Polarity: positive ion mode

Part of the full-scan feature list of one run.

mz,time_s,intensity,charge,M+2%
782.484,245,8.3e4,-,-
631.182,245,8.0e4,-,-
630.791,245,7.7e4,-,-
529.155,245,6.5e4,-,-
536.491,245,6.3e4,-,-
528.329,245,5.9e4,-,-
639.194,245,2.2e5,-,-
638.204,245,2.0e5,-,-
638.404,245,1.4e5,-,-
638.995,245,1.4e5,-,-
640.188,245,1.2e5,-,-
638.004,245,1.1e5,-,-
793.247,245,1.1e5,2,-
535.666,245,9.6e4,-,-
794.481,245,9.1e4,2,-
639.597,245,8.6e4,-,-
638.604,245,8.0e4,-,-
629.798,245,7.6e4,-,-
794.233,245,6.9e4,2,-
792.992,245,6.8e4,2,-
535.501,245,6.4e4,3,-
639.394,246,1.5e5,1,-
648.199,246,1.5e5,-,-
647.209,246,1.4e5,-,-
543.010,246,1.1e5,-,-
646.809,246,1.0e5,-,-
804.248,246,9.8e4,2,-
648.398,246,9.2e4,1,-
805.489,246,8.9e4,2,-
649.194,246,8.7e4,-,-
543.833,246,8.6e4,3,-
639.990,246,7.7e4,-,-
544.002,246,7.7e4,-,-
647.411,246,7.6e4,-,-
647.998,246,2.1e5,1,-
647.008,246,1.7e5,-,-
657.009,246,1.6e5,-,-
647.800,246,1.4e5,-,-
656.014,246,1.3e5,-,-
655.613,246,9.7e4,-,-
542.837,246,7.8e4,3,-
544.662,246,7.3e4,-,-
656.807,246,2.1e5,-,-
655.813,246,1.7e5,-,-
665.807,246,1.4e5,1,-
550.341,246,1.3e5,3,-
656.608,246,1.3e5,1,-
657.796,246,1.2e5,1,-
551.175,246,1.1e5,-,-
550.177,246,1.0e5,3,-
826.260,246,8.3e4,2,-
815.510,246,8.3e4,-,-
815.260,246,8.3e4,2,-
657.207,246,8.3e4,-,-
549.522,246,8.2e4,2,-
666.012,246,8.0e4,1,-
551.003,246,7.9e4,3,-
816.499,246,7.9e4,-,-
656.212,246,7.4e4,-,-
547.338,246,6.4e4,3,-
547.501,246,6.1e4,-,-
549.686,246,6.0e4,3,-
557.680,247,1.7e5,-,-
665.611,247,1.6e5,-,-
664.619,247,1.4e5,-,-
664.819,247,1.3e5,-,-
558.511,247,1.2e5,-,-
557.845,247,1.1e5,2,-
665.410,247,1.1e5,-,-
558.675,247,1.1e5,-,-
557.518,247,1.1e5,2,-
666.601,247,1.1e5,-,-
557.023,247,9.2e4,-,-
664.416,247,8.0e4,-,-
827.502,247,7.8e4,2,-
556.858,247,7.3e4,3,-
665.023,247,6.8e4,-,-
554.841,247,6.3e4,3,-
559.169,247,6.2e4,2,-
674.414,247,1.7e5,1,-
565.021,247,1.7e5,-,-
674.617,247,1.4e5,1,-
673.423,247,1.3e5,-,-
673.623,247,1.2e5,-,-
565.847,247,1.2e5,3,-
674.216,247,1.0e5,1,-
564.854,247,9.8e4,3,-
564.193,247,9.5e4,3,-
837.271,247,7.7e4,2,-
565.350,247,7.4e4,3,-
837.520,247,7.3e4,-,-
673.825,247,7.1e4,-,-
674.817,247,6.9e4,-,-
673.220,247,6.9e4,-,-
564.027,247,6.8e4,3,-
566.672,247,6.7e4,1,-
838.508,247,6.6e4,-,-
666.401,247,6.3e4,-,-
569.513,247,6.0e4,-,-
572.358,247,1.6e5,3,-
683.221,247,1.5e5,-,-
573.184,247,1.4e5,2,-
572.190,247,1.3e5,3,-
682.227,247,1.2e5,-,-
683.421,247,1.2e5,-,-
682.429,247,1.1e5,-,-
571.533,247,1.1e5,2,-
684.216,247,9.2e4,-,-
849.516,247,7.5e4,-,-
684.415,247,7.2e4,-,-
848.275,247,7.2e4,2,-
683.622,247,7.0e4,1,-
574.178,247,6.1e4,2,-
579.695,248,1.9e5,3,-
579.862,248,1.4e5,-,-
692.024,248,1.4e5,1,-
692.227,248,1.3e5,-,-
580.521,248,1.2e5,-,-
579.036,248,1.1e5,2,-
691.034,248,1.1e5,-,-
691.235,248,1.0e5,-,-
683.020,248,9.8e4,1,-
573.016,248,9.5e4,3,-
571.695,248,9.1e4,3,-
578.868,248,9.1e4,3,-
691.828,248,8.8e4,-,-
580.355,248,7.2e4,-,-
693.221,248,7.0e4,-,-
692.424,248,6.8e4,1,-
848.528,248,6.7e4,-,-
682.028,248,6.5e4,-,-
860.524,248,6.3e4,-,-
576.686,248,6.3e4,3,-
574.015,248,6.1e4,-,-
578.699,248,6.1e4,2,-
576.035,248,6.0e4,-,-
579.690,248,1.8e5,-,-
580.689,248,1.3e5,-,-
701.030,248,1.1e5,1,-
700.043,248,9.3e4,-,-
587.363,248,7.9e4,3,-
859.281,248,7.2e4,2,-
701.231,248,6.6e4,-,-
581.180,248,6.5e4,3,-
692.819,248,6.1e4,-,-
587.859,248,1.3e5,3,-
700.832,248,1.2e5,1,-
699.839,248,1.1e5,-,-
586.203,248,1.1e5,3,-
586.865,248,1.1e5,3,-
593.706,248,1.0e5,3,-
584.191,248,8.8e4,-,-
700.628,248,8.1e4,1,-
586.039,248,7.6e4,3,-
588.684,248,7.1e4,1,-
710.629,248,6.8e4,-,-
591.534,248,6.3e4,-,-
700.239,248,6.1e4,-,-
594.373,248,1.8e5,3,-
593.546,248,1.4e5,2,-
594.205,248,1.3e5,3,-
709.637,248,1.2e5,-,-
709.833,248,9.4e4,1,-
708.645,248,8.6e4,-,-
708.844,248,8.3e4,-,-
709.438,248,7.5e4,1,-
596.192,248,7.5e4,1,-
602.867,248,7.0e4,-,-
601.710,249,1.8e5,3,-
602.705,249,1.3e5,-,-
602.535,249,1.3e5,-,-
601.048,249,1.2e5,2,-
595.194,249,1.1e5,3,-
600.879,249,1.1e5,3,-
718.441,249,9.6e4,-,-
717.649,249,8.1e4,-,-
718.639,249,8.1e4,1,-
605.552,249,6.2e4,-,-
609.050,249,1.7e5,-,-
617.208,249,1.1e5,-,-
601.540,249,1.1e5,3,-
608.879,249,1.0e5,3,-
609.708,249,9.4e4,3,-
608.052,249,8.1e4,3,-
727.248,249,8.0e4,1,-
717.447,249,7.9e4,-,-
726.455,249,7.6e4,-,-
726.256,249,7.3e4,-,-
727.446,249,7.3e4,1,-
606.206,249,7.1e4,-,-
610.700,249,6.6e4,1,-
616.384,249,1.4e5,3,-
615.560,249,1.0e5,2,-
616.213,249,1.0e5,3,-
608.222,249,1.0e5,3,-
609.869,249,9.4e4,3,-
615.724,249,9.3e4,3,-
736.050,249,7.6e4,-,-
736.253,249,7.2e4,1,-
735.261,249,6.2e4,-,-
